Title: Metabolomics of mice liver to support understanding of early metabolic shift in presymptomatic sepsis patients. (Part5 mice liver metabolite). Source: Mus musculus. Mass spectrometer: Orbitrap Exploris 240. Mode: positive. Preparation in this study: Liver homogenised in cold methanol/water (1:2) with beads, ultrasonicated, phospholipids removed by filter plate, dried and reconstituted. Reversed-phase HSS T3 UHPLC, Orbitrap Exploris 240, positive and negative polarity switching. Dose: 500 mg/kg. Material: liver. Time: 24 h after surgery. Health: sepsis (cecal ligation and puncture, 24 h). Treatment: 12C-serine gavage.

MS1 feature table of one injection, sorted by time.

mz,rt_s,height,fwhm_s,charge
415.211,856,7.8e4,8,-
496.421,856,7.7e4,11,-
103.075,856,7.1e4,20,-
313.178,856,7.1e4,14,-
369.384,856,6.9e4,16,-
287.269,856,6.0e4,13,-
304.905,856,5.5e4,6,-
434.852,857,8.5e4,75,-
148.097,857,7.5e4,7,-
326.147,857,7.1e4,27,-
150.112,857,6.2e4,5,-
67.054,857,6.4e4,16,-
187.096,857,6.1e4,13,-
156.102,857,5.4e4,6,-
97.101,858,7.6e4,41,-
563.467,858,5.6e4,13,-
422.311,859,6.7e4,15,-
343.296,859,6.5e4,12,-
394.352,859,8.3e4,66,-
85.101,859,7.3e4,24,-
431.777,859,6.6e4,13,-
184.144,859,5.9e4,14,-
155.047,859,5.5e4,9,-
318.264,860,6.7e4,7,-
142.086,860,6.7e4,4,-
348.311,860,6.0e4,5,-
511.327,860,5.8e4,5,-
787.604,860,5.5e4,5,-
397.272,860,8.0e4,32,-
691.351,860,7.8e4,16,-
570.458,860,7.1e4,23,-
402.358,860,6.2e4,5,-
213.160,861,7.4e4,57,-
517.778,862,7.5e4,18,-
181.987,862,7.4e4,34,-
184.133,862,7.0e4,13,-
215.070,862,6.5e4,18,-
365.303,862,7.7e4,23,-
177.956,862,7.4e4,13,-
439.379,862,7.2e4,14,-
245.051,862,7.0e4,7,-
144.983,862,7.0e4,34,-
244.227,862,6.7e4,24,-
457.329,863,9.4e4,9,-
190.988,863,8.3e4,10,-
371.226,863,8.2e4,14,-
291.195,863,7.8e4,64,-
415.211,863,6.7e4,7,-
152.969,863,6.7e4,7,-
328.011,863,6.4e4,7,-
285.206,863,6.2e4,5,-
119.086,864,7.4e4,11,-
506.191,864,6.9e4,7,-
200.165,864,6.9e4,11,-
553.116,864,6.4e4,9,-
154.123,864,6.3e4,7,-
804.489,864,6.3e4,7,-
503.799,864,5.7e4,9,-
535.335,864,7.7e4,12,-
551.346,864,6.7e4,12,-
88.022,864,6.7e4,10,-
225.185,864,6.6e4,21,-
642.567,864,6.0e4,16,-
88.039,864,5.9e4,10,-
614.484,864,5.5e4,5,-
521.829,865,8.2e4,24,-
111.080,865,7.9e4,39,-
579.362,865,7.6e4,36,-
361.222,865,7.1e4,26,-
143.107,865,6.8e4,25,-
363.251,865,6.6e4,4,-
229.143,866,9.4e4,17,-
475.173,866,8.5e4,8,-
407.186,866,8.0e4,9,-
448.350,866,7.6e4,12,-
117.018,866,6.8e4,4,-
700.261,866,6.6e4,18,-
573.358,866,5.9e4,4,-
330.009,866,5.5e4,7,-
744.453,866,5.3e4,3,-
469.329,866,6.8e4,20,-
89.964,866,6.2e4,7,-
113.096,867,6.7e4,28,-
380.301,868,7.2e4,9,-
215.164,868,6.6e4,8,-
196.126,868,6.3e4,11,-
440.268,868,6.1e4,7,-
609.881,868,6.0e4,5,-
356.279,868,1.4e5,8,-
359.243,868,7.9e4,33,-
491.309,868,7.4e4,19,-
119.085,868,6.8e4,7,-
300.290,868,6.8e4,16,-
197.117,868,5.7e4,4,-
237.148,868,5.5e4,4,-
143.070,869,7.8e4,12,-
343.296,869,6.1e4,10,-
347.125,869,6.0e4,8,-
684.203,870,9.7e4,25,-
587.868,870,8.6e4,24,-
127.112,870,7.6e4,14,-
297.242,870,7.1e4,20,-
350.326,870,6.9e4,9,-
591.496,870,6.6e4,16,-
265.180,870,6.5e4,16,-
185.154,870,6.3e4,5,-
243.195,870,8.6e4,27,-
172.170,870,6.9e4,14,-
549.507,870,6.9e4,18,-
279.232,870,6.3e4,34,-
315.253,871,5.8e4,9,-
144.102,871,5.4e4,5,-
470.812,872,1.2e5,18,-
804.490,872,6.2e4,7,-
469.295,872,7.6e4,13,-
701.409,873,6.9e4,7,-
202.144,873,6.3e4,9,-
496.421,873,5.9e4,12,-
535.335,874,9.7e4,26,-
225.185,874,7.7e4,6,-
431.777,874,7.6e4,21,-
282.204,874,7.2e4,43,-
455.288,874,6.4e4,6,-
268.227,874,6.3e4,20,-
129.048,874,5.9e4,7,-
85.101,874,5.9e4,14,-
380.337,874,5.6e4,7,-
331.889,874,8.0e4,37,-
511.327,874,7.3e4,6,-
288.290,874,6.6e4,5,-
319.284,874,6.3e4,3,-
556.442,874,6.2e4,8,-
168.102,874,5.9e4,16,-
206.988,875,5.9e4,8,-
334.308,876,1.2e5,13,-
315.134,876,8.3e4,72,-
197.117,876,6.9e4,7,-
114.055,876,6.6e4,11,-
361.222,876,5.7e4,5,-
207.159,878,7.2e4,26,-
253.946,878,6.9e4,6,-
760.463,878,6.2e4,19,-
233.175,878,6.0e4,9,-
700.261,878,5.7e4,7,-
272.258,878,7.7e4,17,-
143.070,878,7.3e4,7,-
313.310,878,6.6e4,15,-
106.086,878,6.3e4,9,-
787.604,878,6.2e4,5,-
694.496,879,8.4e4,41,-
691.351,879,6.0e4,7,-
448.350,879,5.8e4,10,-
532.711,879,5.6e4,7,-
285.206,879,5.4e4,5,-
313.178,880,6.9e4,13,-
144.983,880,7.4e4,13,-
246.178,881,7.0e4,21,-
135.969,881,5.6e4,12,-
380.337,881,7.3e4,12,-
380.301,881,5.9e4,7,-
608.386,881,5.6e4,5,-
355.286,881,5.6e4,5,-
318.264,882,5.7e4,8,-
503.822,883,6.0e5,3,-
470.812,883,3.4e5,3,-
207.174,883,7.3e4,29,-
314.333,883,6.7e4,11,-
320.921,883,6.6e4,7,-
103.050,883,6.4e4,20,-
153.127,883,6.3e4,22,-
150.112,883,6.1e4,11,-
163.075,884,7.5e4,40,-
565.855,885,8.7e4,39,-
367.282,885,7.5e4,4,-
423.275,885,7.5e4,7,-
88.022,885,6.6e4,17,-
106.086,885,6.0e4,11,-
193.159,885,6.4e4,9,-
200.165,885,6.1e4,7,-
455.288,885,6.0e4,14,-
172.170,886,8.7e4,10,-
564.359,886,8.5e4,73,-
587.868,886,7.1e4,10,-
220.935,886,6.9e4,49,-
148.097,886,6.1e4,5,-
528.767,886,5.8e4,14,-
343.296,886,5.8e4,7,-
415.211,887,6.7e4,25,-
446.801,887,6.4e4,12,-
268.227,887,6.1e4,10,-
287.269,887,7.2e4,6,-
197.117,887,7.0e4,11,-
330.009,887,5.4e4,3,-
103.075,888,5.6e4,3,-
556.442,888,5.6e4,5,-
471.796,889,6.4e5,3,-
470.812,889,6.1e5,3,-
507.793,889,5.7e5,3,-
521.773,889,5.1e5,3,-
483.816,889,4.7e5,9,-
294.920,889,3.6e5,5,-
143.107,889,7.2e4,17,-
511.327,889,7.0e4,9,-
253.946,889,6.3e4,7,-
595.372,889,6.0e4,23,-
609.881,889,5.8e4,6,-
193.122,889,8.1e4,24,-
88.039,889,5.9e4,5,-
412.378,890,2.8e5,9,1
422.311,890,7.3e4,11,-
319.284,891,5.7e4,16,-
129.048,891,6.4e4,7,-
804.489,892,5.8e4,6,-
242.211,893,7.4e4,5,-
155.047,893,7.2e4,8,-
305.245,893,7.5e4,7,-
265.253,893,5.8e4,4,-
175.148,893,5.7e4,5,-
701.410,895,7.3e4,19,-
150.112,895,6.4e4,5,-
628.194,895,2.7e5,7,-
397.271,895,7.4e4,7,-
288.290,896,6.3e4,8,-
